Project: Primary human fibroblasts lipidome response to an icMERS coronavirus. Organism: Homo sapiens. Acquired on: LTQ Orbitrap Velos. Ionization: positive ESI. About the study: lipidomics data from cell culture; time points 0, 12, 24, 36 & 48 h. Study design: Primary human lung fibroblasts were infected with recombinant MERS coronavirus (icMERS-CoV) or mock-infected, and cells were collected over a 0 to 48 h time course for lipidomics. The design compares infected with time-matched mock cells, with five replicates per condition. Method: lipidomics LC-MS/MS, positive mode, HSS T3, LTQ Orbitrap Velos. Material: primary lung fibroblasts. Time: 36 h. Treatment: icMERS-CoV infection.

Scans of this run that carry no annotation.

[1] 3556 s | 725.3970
361.4016:9 364.3518:56 365.3651:26 578.7188:6 599.6170:7 600.6469:77 601.6951:25 605.7839:13 627.6791:60 666.6833:59 681.6223:100 682.6210:50 706.8335:7 707.7280:19

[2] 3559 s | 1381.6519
595.7028:14 782.4418:17 787.7112:9 807.3500:14 814.8134:19 992.0161:9 1015.1033:47 1015.9656:72 1017.0209:46 1177.7471:53 1178.9087:100 1220.5936:9 1249.7728:17 1364.1942:10

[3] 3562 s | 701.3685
184.1823:12 236.2982:10 342.1291:20 343.0772:10 363.2619:14 552.6973:8 594.7368:7 607.1102:7 641.7424:19 672.1187:10 675.1407:15 682.8469:16 683.7364:53 684.5623:100

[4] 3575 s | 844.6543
184.0254:8 659.7062:100 703.6643:4 784.6575:6 785.6622:18 786.7154:19 801.6356:5

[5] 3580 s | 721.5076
95.0854:3 109.1011:2 125.0000:3 184.0736:100 185.0770:20 186.0778:9 371.0471:94 580.5384:8

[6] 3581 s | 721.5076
184.0516:32 185.1064:7 186.0983:3 371.1151:100 579.6995:4 580.6684:36

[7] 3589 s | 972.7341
630.7118:69 648.7844:7 790.8398:2 792.2749:3 792.9429:5 808.7015:2 810.8331:2 954.8230:100

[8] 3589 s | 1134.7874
328.6656:2 527.1561:3 809.6678:3 970.7155:13 971.7181:93 972.7181:30 973.7278:5 1134.7728:100

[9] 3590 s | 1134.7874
612.8530:7 630.7507:79 648.7683:11 649.7749:6 792.9555:12 810.9166:8 954.9107:15 970.8981:5 971.9540:91 972.9369:50 974.0342:6 1022.5446:5 1058.8823:4 1116.9771:100

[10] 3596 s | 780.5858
264.2960:4 387.3740:9 388.3716:17 389.3874:10 390.3428:14 391.4275:6 392.3731:37 393.3744:49 394.3648:22 599.7358:8 639.7005:100 721.5961:7 761.7153:4 762.7247:14

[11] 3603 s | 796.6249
184.0274:83 184.9969:4 613.6509:10 655.6504:100 737.6170:49

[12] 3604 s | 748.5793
183.9955:43 184.9959:2 605.6871:9 606.6931:17 607.6401:100

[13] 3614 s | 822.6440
184.0019:32 184.9849:3 639.6644:7 681.6843:100 763.6209:33

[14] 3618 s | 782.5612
184.0207:9 390.3464:3 391.3589:5 392.3831:4 599.6207:18 602.7014:2 641.6873:6 722.6991:19 723.6096:100

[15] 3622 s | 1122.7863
600.7115:4 618.7271:71 636.8099:9 780.8855:7 798.7803:5 942.8842:18 960.8917:10 1104.8793:100

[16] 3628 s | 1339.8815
599.5778:44 737.5988:31 760.7850:42 768.6336:53 836.8301:34 956.9507:63 971.7302:81 983.1237:38 1014.8973:26 1119.0737:78 1136.5875:33 1177.7488:51 1271.9031:33 1322.0298:100

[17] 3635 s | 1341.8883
632.7594:26 633.9036:16 797.0082:13 956.9473:13 958.8188:27 973.5139:13 976.2077:13 1120.0333:14 1120.9149:100 1136.9900:19 1138.0516:19 1179.6198:22 1180.2281:15 1324.0574:94

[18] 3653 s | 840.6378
184.0362:100 185.0091:22 186.1071:9 207.9737:2 556.5104:3 633.6773:2 655.8063:60 717.6548:3 753.7692:3 780.9412:2 781.7518:11 782.8287:9 793.7690:5 823.7587:2

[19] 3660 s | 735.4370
124.9996:3 146.9818:3 184.0734:100 185.0771:23 186.0776:10 294.3156:15

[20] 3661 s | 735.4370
184.0281:100 184.9997:21 186.0646:4 294.3102:5 322.0448:18 361.4153:7 362.4018:25 380.4447:59 589.6444:13 590.7898:5 611.6251:12 612.7541:8 718.9445:12 719.5718:22

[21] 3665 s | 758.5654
183.9991:100 504.3921:3 617.6357:11 635.6127:2 698.5927:7 699.5219:12

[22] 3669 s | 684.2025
149.0450:32 221.0845:46 223.0639:8 225.0432:33 239.0952:18 281.0513:17 285.0099:22 299.0620:17 341.0180:100 355.0704:74 359.0288:96 400.9850:16 429.0888:43 475.0037:7

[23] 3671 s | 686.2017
149.0449:63 221.0844:75 225.0432:50 239.0950:28 341.0176:93 342.0179:47 343.0154:98 355.0702:70 356.0707:41 357.0678:79 359.0285:91 360.0289:49 361.0263:100 431.0872:58

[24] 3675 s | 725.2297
95.0850:9 146.9818:100 184.0734:91 185.0770:47 186.0777:47 187.0823:14 266.2841:7 361.2741:13 536.9633:7 542.4916:34 579.5360:35 601.5166:21 636.9810:7 666.4692:11

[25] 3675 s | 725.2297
184.0867:8 186.1859:3 361.3893:6 362.3518:5 364.3250:27 365.3423:13 579.7308:17 600.7823:22 601.6734:100 627.7316:7 666.6703:25 681.6357:9 706.7618:7 707.7304:9

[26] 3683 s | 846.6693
183.9785:21 464.4797:3 661.6721:100 663.6781:3 705.5611:14 723.5208:8 786.0658:2 786.7037:10 787.6608:48 788.7025:41 803.7060:10 828.8116:5

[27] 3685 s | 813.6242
184.0134:100 185.0242:11 628.6841:4 629.6485:6 752.7220:6 753.6567:41 754.6481:11 794.8236:3 795.8100:6

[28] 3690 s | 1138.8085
632.7346:17 633.7698:34 634.7669:31 651.7708:4 652.7649:5 795.8825:3 796.8185:6 814.8331:2 958.0190:3 958.9258:13 975.7009:4 976.8236:11 1120.0103:3 1120.9321:100

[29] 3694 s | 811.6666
183.9792:41 627.6102:16 628.6154:10 751.6376:100 752.5930:54 793.7156:9

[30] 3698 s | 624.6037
147.0658:7 149.0449:41 167.0551:5 207.0322:13 221.0844:100 222.0848:5 225.0431:67 239.0951:38 281.0511:29 283.2632:5 295.1030:19 299.0622:24 355.0717:7 369.1203:6
